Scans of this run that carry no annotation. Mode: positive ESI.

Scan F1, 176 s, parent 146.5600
peak_mz = [49.965, 59.997, 84.101, 97.118, 99.097, 101.042, 102.046, 102.071, 103.049, 104.139, 105.057, 106.061, 114.955, 121.866, 122.945, 128.050, 129.058, 130.064, 131.958, 132.043, 133.056, 145.049];
ab = [11, 11, 9, 13, 12, 13, 58, 10, 9, 11, 10, 10, 12, 10, 9, 35, 100, 22, 9, 22, 13, 10];

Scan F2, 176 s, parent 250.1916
peak_mz = [102.019, 102.092, 103.095, 113.878, 116.108, 117.111, 120.059, 121.056, 123.116, 124.117, 125.119, 128.107, 136.071, 136.985, 138.965, 142.122, 144.928, 153.887, 160.970, 161.981, 162.974, 177.024];
ab = [13, 30, 12, 12, 100, 11, 15, 9, 35, 11, 10, 29, 11, 9, 15, 21, 11, 9, 13, 14, 13, 10];

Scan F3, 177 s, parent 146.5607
peak_mz = [101.036, 102.046, 103.045, 104.048, 105.057, 117.057, 128.050, 129.058, 130.060, 132.045, 133.053, 145.051];
ab = [3, 47, 4, 7, 15, 3, 47, 100, 6, 26, 7, 6];

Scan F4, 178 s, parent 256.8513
peak_mz = [101.024, 101.979, 102.091, 103.057, 103.097, 107.910, 122.105, 123.115, 123.960, 124.124, 128.108, 145.049, 146.054, 156.972, 168.921, 184.156, 184.172, 194.953, 197.121, 202.109, 228.120, 229.130];
ab = [36, 17, 93, 17, 17, 18, 17, 100, 19, 26, 16, 46, 24, 27, 18, 17, 16, 17, 21, 32, 16, 17];

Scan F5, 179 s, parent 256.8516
peak_mz = [45.944, 69.948, 93.068, 102.092, 103.095, 121.107, 123.117, 124.117, 138.965, 145.049, 152.051, 162.072, 165.111, 166.955, 170.097, 196.002, 198.919, 199.034, 202.100, 204.123, 227.145, 228.121];
ab = [20, 21, 36, 100, 23, 22, 71, 36, 20, 38, 17, 21, 24, 21, 23, 19, 23, 18, 24, 24, 18, 20];

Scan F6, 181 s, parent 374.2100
peak_mz = [58.020, 91.055, 123.022, 123.896, 124.026, 136.085, 137.087, 165.071, 168.146, 185.082, 192.979, 202.103, 243.101, 258.894, 261.147, 272.098, 275.784, 284.176, 289.099, 293.117, 354.888, 358.138];
ab = [36, 27, 100, 16, 31, 23, 27, 79, 24, 39, 23, 27, 15, 21, 16, 9, 32, 13, 20, 26, 16, 22];

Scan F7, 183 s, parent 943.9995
peak_mz = [95.011, 135.999, 231.004, 231.059, 317.994, 339.216, 395.483, 406.423, 451.496, 496.789, 499.908, 507.506, 526.147, 584.742, 615.401, 622.025, 622.710, 633.349, 730.150, 734.054, 737.931, 943.999];
ab = [46, 39, 28, 39, 42, 31, 39, 30, 36, 38, 37, 31, 47, 42, 36, 34, 28, 39, 45, 33, 30, 100];

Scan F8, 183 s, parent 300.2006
peak_mz = [99.093, 101.024, 102.092, 115.039, 115.054, 116.107, 123.115, 128.102, 143.093, 145.048, 146.047, 146.073, 156.098, 159.067, 201.920, 202.106, 216.119, 227.148, 228.124, 245.129, 251.164, 283.151];
ab = [32, 33, 42, 30, 31, 38, 38, 38, 73, 100, 32, 30, 32, 33, 30, 87, 64, 34, 36, 30, 35, 31];

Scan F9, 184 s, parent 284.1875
peak_mz = [95.081, 99.050, 101.026, 107.047, 111.086, 123.117, 125.124, 126.061, 140.146, 143.091, 145.051, 147.112, 152.983, 173.035, 183.111, 184.098, 186.085, 202.107, 203.114, 227.142, 228.114, 284.187];
ab = [14, 15, 11, 12, 13, 29, 14, 14, 17, 27, 40, 12, 17, 11, 14, 15, 15, 100, 13, 15, 16, 11];

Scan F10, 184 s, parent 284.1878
peak_mz = [53.009, 95.087, 96.091, 99.044, 101.020, 101.876, 102.089, 108.091, 112.112, 120.069, 123.119, 124.117, 126.054, 128.104, 135.148, 143.089, 145.048, 146.050, 198.930, 202.105, 203.104, 228.122];
ab = [13, 26, 14, 11, 12, 9, 28, 10, 9, 14, 31, 9, 14, 12, 13, 12, 31, 10, 12, 100, 20, 10];

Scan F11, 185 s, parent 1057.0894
peak_mz = [133.980, 136.068, 184.030, 288.906, 336.363, 392.867, 423.012, 516.603, 554.823, 582.280, 623.848, 638.795, 675.894, 677.955, 723.405, 760.797, 855.098, 922.026, 939.185, 943.990, 945.006, 947.676];
ab = [31, 70, 40, 29, 30, 32, 34, 29, 32, 43, 31, 22, 34, 25, 26, 39, 31, 28, 21, 100, 31, 29];

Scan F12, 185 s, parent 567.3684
peak_mz = [79.895, 95.085, 114.996, 123.115, 145.044, 152.948, 184.173, 202.104, 203.106, 204.114, 215.118, 236.123, 305.759, 324.210, 342.943, 351.231, 367.251, 408.009, 417.133, 445.267, 485.293, 567.366];
ab = [16, 24, 15, 20, 19, 16, 15, 100, 16, 15, 14, 16, 16, 27, 15, 16, 25, 16, 16, 16, 39, 26];

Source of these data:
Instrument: maXis
Extract: methanol
Dose: 10 µM
Run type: standard
Title: NIH Pharmacologically Active Library
Accession: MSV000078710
